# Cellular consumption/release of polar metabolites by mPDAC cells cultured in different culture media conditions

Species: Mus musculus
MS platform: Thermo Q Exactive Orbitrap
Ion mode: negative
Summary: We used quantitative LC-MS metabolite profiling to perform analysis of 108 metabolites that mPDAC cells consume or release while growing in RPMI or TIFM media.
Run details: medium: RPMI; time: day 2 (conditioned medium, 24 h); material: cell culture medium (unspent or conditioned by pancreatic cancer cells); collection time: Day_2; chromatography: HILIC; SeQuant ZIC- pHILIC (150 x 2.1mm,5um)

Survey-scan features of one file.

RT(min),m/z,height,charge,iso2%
7.82,237.952,5.0e4,-,-
7.82,94.974,2.9e4,-,-
7.82,118.928,2.5e4,-,-
7.82,314.933,2.4e4,-,-
7.82,145.985,1.9e4,-,-
7.84,208.936,2.1e5,-,-
7.84,277.966,8.5e4,-,-
7.84,290.896,4.0e4,-,-
7.84,197.960,4.0e4,-,-
7.84,162.961,3.7e4,-,-
7.84,156.044,3.3e4,-,-
7.84,200.097,2.7e4,-,-
7.84,289.108,2.4e4,-,-
7.84,185.966,2.2e4,-,-
7.84,474.846,2.2e4,-,-
7.84,87.046,2.1e4,-,-
7.86,411.093,1.1e5,-,-
7.86,292.893,6.8e4,-,-
7.86,194.941,4.2e4,-,-
7.86,414.879,4.0e4,-,-
7.86,312.901,3.5e4,-,-
7.86,347.025,3.3e4,-,-
7.88,370.872,3.6e4,-,-
7.88,335.905,2.6e4,-,-
7.88,406.905,2.2e4,-,-
7.88,253.885,2.1e4,-,-
7.88,420.858,1.9e4,-,-
7.90,233.926,8.7e4,-,-
7.90,298.916,7.3e4,-,-
7.90,311.904,5.0e4,-,-
7.90,220.938,3.3e4,-,-
7.90,398.876,2.5e4,-,-
7.90,156.945,2.5e4,-,-
7.90,288.911,2.2e4,-,-
7.90,335.004,2.0e4,-,-
7.92,236.955,7.8e4,-,-
7.92,116.036,2.5e4,-,-
7.92,122.026,2.5e4,-,-
7.94,288.023,1.6e5,-,-
7.94,187.099,1.2e5,1,-
7.94,355.068,6.5e4,-,-
7.94,293.040,4.2e4,-,-
7.94,120.050,3.9e4,-,-
7.94,91.041,2.6e4,-,-
7.96,114.051,2.8e4,-,-
7.96,180.099,2.6e4,-,-
7.96,210.045,2.1e4,-,-
7.96,238.110,2.1e4,-,-
7.96,167.059,2.1e4,-,-
7.98,159.533,3.4e4,-,-
7.98,128.998,2.7e4,-,-
7.98,209.936,2.3e4,-,-
8.00,416.010,1.0e5,1,-
8.00,130.088,8.6e4,-,-
8.00,301.128,8.0e4,-,-
8.00,290.090,5.9e4,-,-
8.00,276.014,4.9e4,-,-
8.00,340.029,4.3e4,-,-
8.00,94.990,3.8e4,-,-
8.00,143.109,2.8e4,-,-
8.00,86.000,2.0e4,-,-
8.02,120.067,8.9e4,-,-
8.02,77.015,6.3e4,-,-
8.02,165.021,5.0e4,-,-
8.02,152.004,3.5e4,-,-
8.02,91.031,3.0e4,-,-
8.04,118.070,9.1e4,-,-
8.04,115.004,5.3e4,-,-
8.04,433.198,5.0e4,-,-
8.06,164.075,1.9e5,-,-
8.06,276.160,1.6e5,-,-
8.06,290.140,8.2e4,-,-
8.06,199.002,2.9e4,-,-
8.08,80.289,1.3e5,-,-
8.08,304.018,5.1e4,-,-
8.08,80.966,4.5e4,-,-
8.08,130.052,4.5e4,-,-
8.08,553.826,3.9e4,-,-
8.08,323.050,3.6e4,-,-
8.10,183.969,9.3e4,-,-
8.10,102.057,8.9e4,-,-
8.10,94.978,8.6e4,-,-
8.10,259.050,7.5e4,-,-
8.10,335.039,7.1e4,-,-
8.10,115.004,6.3e4,-,-
8.10,495.118,5.9e4,-,-
8.10,271.379,4.2e4,-,-
8.10,143.303,3.9e4,-,-
8.10,74.210,3.5e4,-,-
8.12,74.024,1.5e5,-,-
8.12,261.086,8.6e4,-,-
8.12,398.133,8.4e4,-,-
8.12,159.591,7.7e4,-,-
8.12,523.380,7.1e4,-,-
8.12,197.526,5.1e4,-,-
8.12,257.005,5.1e4,-,-
8.12,284.026,4.9e4,-,-
8.12,74.023,4.8e4,-,-
8.12,94.985,4.7e4,-,-
8.12,114.935,4.0e4,-,-
8.12,109.239,3.7e4,-,-
8.12,116.061,3.4e4,-,-
8.14,157.086,1.4e5,-,-
8.14,188.094,1.1e5,-,-
8.14,282.036,1.0e5,-,-
8.14,105.001,9.5e4,-,-
8.14,222.051,9.1e4,-,-
8.14,159.472,7.0e4,-,-
8.14,245.158,6.8e4,-,-
8.14,250.851,6.4e4,-,-
8.14,137.975,6.3e4,-,-
8.14,436.951,5.6e4,-,-
8.14,76.040,5.6e4,-,-
8.14,215.094,5.6e4,-,-
8.14,232.614,5.3e4,-,-
8.14,152.012,5.1e4,-,-
8.14,158.589,5.0e4,-,-
8.14,173.090,5.0e4,-,-
8.14,74.206,4.6e4,-,-
8.14,282.002,4.5e4,-,-
8.14,119.947,4.5e4,-,-
8.14,89.043,4.2e4,-,-
8.14,85.167,4.2e4,-,-
8.14,115.932,3.9e4,-,-
8.14,345.181,3.8e4,-,-
8.14,80.141,3.8e4,-,-
8.14,113.812,3.7e4,-,-
8.14,90.447,2.9e4,-,-
8.16,191.053,1.8e5,-,-
8.16,477.241,1.4e5,-,-
8.16,154.072,1.4e5,-,-
8.16,123.049,1.3e5,-,-
8.16,424.130,1.3e5,-,-
8.16,381.119,1.2e5,-,-
8.16,96.010,1.0e5,-,-
8.16,242.043,9.6e4,-,-
8.16,117.930,8.5e4,-,-
8.16,312.163,8.4e4,-,-
8.16,350.363,8.1e4,-,-
8.16,184.063,8.0e4,-,-
8.16,159.588,7.8e4,-,-
8.16,423.936,7.4e4,-,-
8.16,241.096,7.0e4,-,-
8.16,92.470,6.1e4,-,-
8.16,586.759,5.6e4,-,-
8.16,146.693,5.5e4,-,-
8.16,264.922,5.4e4,-,-
8.16,86.410,5.4e4,-,-
8.16,128.692,5.3e4,-,-
8.16,411.494,5.3e4,-,-
8.16,130.846,4.9e4,-,-
8.16,468.257,4.9e4,-,-
8.16,256.238,4.6e4,-,-
8.16,74.187,4.5e4,-,-
8.16,469.742,4.3e4,-,-
8.16,360.121,4.1e4,-,-
8.16,98.025,4.1e4,-,-
8.16,97.521,3.9e4,-,-
8.16,484.933,3.9e4,-,-
8.16,90.031,3.5e4,-,-
8.16,121.235,3.4e4,-,-
8.16,85.178,3.4e4,-,-
8.18,80.289,2.2e5,-,-
8.18,343.134,1.5e5,-,-
8.18,159.530,1.4e5,-,-
8.18,132.031,1.4e5,-,-
8.18,154.063,1.2e5,-,-
8.18,262.051,7.7e4,-,-
8.18,206.164,6.5e4,-,-
8.18,234.057,6.3e4,-,-
8.18,184.704,6.3e4,-,-
8.18,162.539,6.2e4,-,-
8.18,85.172,5.7e4,-,-
8.18,507.194,5.5e4,-,-
8.18,92.471,5.4e4,-,-
8.18,108.137,5.4e4,-,-
8.18,218.072,5.3e4,-,-
8.18,137.993,5.2e4,-,-
8.18,74.194,5.1e4,-,-
8.18,81.552,5.0e4,-,-
8.18,667.885,5.0e4,-,-
8.18,113.226,4.6e4,-,-
8.18,464.042,4.6e4,-,-
8.18,119.313,4.6e4,-,-
8.18,237.872,4.6e4,-,-
8.18,85.030,4.4e4,-,-
8.18,320.557,4.4e4,-,-
8.18,97.989,4.3e4,-,-
8.18,74.199,4.3e4,-,-
8.18,395.750,4.2e4,-,-
8.18,74.531,3.9e4,-,-
8.18,271.322,3.9e4,-,-
8.18,136.087,3.9e4,-,-
8.18,74.212,3.9e4,-,-
8.18,71.795,3.8e4,-,-
8.18,89.206,3.7e4,-,-
8.18,82.637,3.3e4,-,-
8.18,94.773,3.2e4,-,-
8.20,156.096,2.2e5,-,-
8.20,74.024,2.1e5,-,-
8.20,136.053,2.1e5,-,-
8.20,359.137,1.3e5,-,-
8.20,417.141,1.2e5,-,-
8.20,91.950,8.5e4,-,-
8.20,189.078,6.9e4,-,-
8.20,140.073,6.8e4,-,-
8.20,137.980,6.7e4,-,-
8.20,343.125,6.4e4,-,-
8.20,105.937,6.1e4,-,-
8.20,524.208,6.0e4,-,-
8.20,287.176,5.9e4,-,-
8.20,216.296,5.6e4,-,-
8.20,85.250,5.4e4,-,-
8.20,211.733,5.1e4,-,-
8.20,176.458,5.0e4,-,-
8.20,90.972,4.9e4,-,-
8.20,165.602,4.8e4,-,-
8.20,77.015,4.7e4,-,-
8.20,74.844,4.7e4,-,-
8.20,105.986,4.7e4,-,-
8.20,88.799,4.4e4,-,-
8.20,81.197,4.4e4,-,-
8.20,301.904,4.2e4,-,-
8.20,201.636,4.0e4,-,-
8.20,87.592,3.9e4,-,-
8.20,227.528,3.9e4,-,-
8.20,93.007,3.8e4,-,-
8.20,74.170,3.3e4,-,-
8.22,118.042,1.8e5,-,-
8.22,240.062,1.6e5,-,-
8.22,321.121,1.5e5,-,-
8.22,638.116,1.2e5,-,-
8.22,202.050,1.2e5,-,-
8.22,662.399,8.8e4,-,-
8.22,865.186,8.6e4,-,-
8.22,163.114,8.1e4,-,-
8.22,294.403,6.3e4,-,-
8.22,423.942,6.2e4,-,-
8.22,340.889,6.1e4,-,-
8.22,384.524,6.1e4,-,-
8.22,98.790,5.8e4,-,-
8.22,144.137,5.8e4,-,-
8.22,260.951,5.7e4,-,-
8.22,118.993,5.5e4,-,-
8.22,188.418,5.4e4,-,-
8.22,85.175,5.4e4,-,-
8.22,152.923,5.1e4,-,-
8.22,115.603,5.1e4,-,-
8.22,137.988,5.1e4,-,-
8.22,74.196,5.0e4,-,-
8.22,107.594,5.0e4,-,-
8.22,224.265,4.9e4,-,-
8.22,168.752,4.8e4,-,-
8.22,98.795,4.8e4,-,-
8.22,109.795,4.7e4,-,-
8.22,193.050,4.7e4,-,-
8.22,166.981,4.6e4,-,-
8.22,80.040,4.5e4,-,-
8.22,105.003,4.4e4,-,-
8.22,104.413,4.3e4,-,-
8.22,85.181,4.0e4,-,-
8.22,94.328,3.8e4,-,-
8.22,79.106,3.7e4,-,-
8.24,269.096,1.3e5,-,-
8.24,424.004,1.1e5,-,-
8.24,335.149,6.2e4,-,-
8.24,256.742,6.0e4,-,-
8.24,189.098,5.4e4,-,-
8.24,115.948,5.3e4,-,-
8.24,221.007,5.2e4,-,-
8.24,166.995,4.7e4,-,-
8.24,78.090,3.5e4,-,-
8.25,238.004,2.3e5,-,-
8.25,198.036,1.4e5,-,-
8.25,323.050,6.1e4,-,-
8.25,84.011,4.9e4,-,-
8.25,244.966,4.8e4,-,-
8.27,273.103,1.3e5,-,-
8.27,261.053,1.1e5,-,-
8.27,157.083,6.8e4,-,-
8.27,523.385,4.7e4,-,-
8.27,265.150,4.1e4,-,-
8.27,217.073,3.2e4,-,-
8.27,140.987,3.1e4,-,-
8.29,236.006,2.2e5,-,-
8.29,105.020,1.2e5,-,-
8.29,156.093,8.6e4,-,-
8.29,138.971,6.1e4,-,-
8.29,149.047,5.4e4,-,-
8.29,156.108,5.0e4,-,-
8.29,225.073,5.0e4,-,-
8.31,503.104,1.1e5,-,-
8.31,173.058,1.0e5,-,-
8.31,301.127,7.3e4,-,-
8.31,293.178,6.9e4,-,-
8.31,495.118,6.5e4,-,-
8.31,238.130,6.5e4,-,-
8.31,502.107,5.5e4,-,-
8.31,108.030,5.4e4,-,-
8.31,328.166,4.8e4,-,-
8.31,304.018,4.5e4,-,-
8.31,179.037,3.1e4,-,-
8.31,115.004,3.0e4,-,-
8.31,128.998,3.0e4,-,-
8.31,668.396,2.9e4,-,-
8.31,77.970,2.1e4,-,-
8.33,135.046,6.4e4,-,-
8.33,384.166,6.2e4,-,-
8.33,262.044,2.0e4,-,-
8.35,354.035,1.6e5,-,-
8.35,242.105,5.0e4,-,-
8.35,114.935,3.7e4,-,-
8.35,468.257,3.4e4,-,-
8.35,340.995,2.2e4,-,-
8.35,381.996,1.9e4,-,-
8.37,276.013,1.1e5,-,-
8.37,94.978,8.6e4,-,-
8.37,482.273,2.8e4,-,-
8.37,339.202,2.4e4,-,-
8.37,255.074,1.9e4,-,-
8.39,294.024,5.4e4,-,-
8.39,415.013,4.7e4,-,-
8.39,133.993,3.1e4,-,-
8.39,401.046,2.2e4,-,-
8.41,416.010,2.0e5,1,13
8.41,302.674,3.4e4,-,-
8.43,135.946,9.9e4,-,-
8.43,192.913,7.4e4,-,-
8.43,493.987,4.1e4,-,-
8.43,227.131,3.0e4,-,-
8.45,195.907,2.0e5,1,-
8.45,511.998,4.4e4,-,-
8.45,80.966,3.2e4,-,-
8.45,133.925,2.1e4,-,-
8.47,411.093,8.7e4,-,-
8.47,362.061,2.6e4,-,-
8.47,160.951,2.2e4,-,-
8.49,302.003,6.6e4,-,-
8.49,290.896,2.6e4,-,-
8.49,406.905,2.5e4,-,-
8.49,102.857,2.1e4,-,-
8.49,349.727,2.0e4,-,-
8.51,211.051,7.2e4,-,-
8.51,273.885,7.0e4,-,-
8.51,127.949,2.4e4,-,-
8.51,385.017,2.4e4,-,-
8.51,293.893,2.2e4,-,-
8.51,136.937,2.1e4,-,-
8.51,87.978,1.9e4,-,-
8.53,136.045,4.1e4,-,-
8.53,499.153,2.0e4,-,-
8.53,188.114,1.9e4,-,-
8.55,174.963,8.4e4,-,-
8.55,94.978,7.4e4,-,-
8.57,344.130,8.1e4,-,-
8.57,155.948,4.5e4,-,-
8.57,190.074,3.1e4,-,-
8.57,438.988,2.7e4,-,-
8.57,94.993,2.6e4,-,-
8.57,186.108,2.2e4,-,-
8.57,335.017,2.1e4,-,-
8.57,119.082,2.0e4,-,-
8.57,307.020,1.9e4,-,-
8.59,361.010,1.2e5,1,-
8.59,196.905,6.4e4,-,-
8.59,356.053,5.3e4,-,-
8.59,370.872,5.0e4,-,-
8.59,286.061,5.0e4,-,-
8.59,137.988,4.8e4,-,-
8.59,184.969,4.8e4,-,-
8.59,120.058,3.7e4,-,-
8.59,119.036,2.7e4,-,-
8.59,203.094,2.0e4,-,-
8.61,179.057,2.1e5,1,-
8.61,242.054,8.3e4,-,-
8.61,113.025,5.9e4,-,-
8.61,184.090,5.6e4,-,-
8.61,143.036,5.5e4,-,-
8.61,283.032,5.2e4,-,-
8.61,101.025,4.7e4,-,-
8.61,94.990,4.5e4,-,-
8.61,172.967,4.2e4,-,-
8.61,274.882,3.6e4,-,-
8.61,71.014,3.0e4,-,-
8.61,239.025,2.5e4,-,-
8.61,380.865,2.4e4,-,-
8.64,350.863,5.2e4,-,-
8.64,94.972,4.7e4,-,-
8.64,349.122,4.6e4,-,-
8.64,159.526,3.4e4,-,-
8.64,326.143,3.0e4,-,-
8.64,470.154,2.8e4,-,-
8.64,233.976,2.6e4,-,-
8.64,434.030,2.2e4,-,-
8.66,138.989,9.0e4,-,-
8.66,159.042,5.3e4,-,-
8.66,334.994,5.1e4,-,-
8.66,316.983,4.1e4,-,-
8.66,360.014,4.0e4,-,-
8.66,300.103,2.7e4,-,-
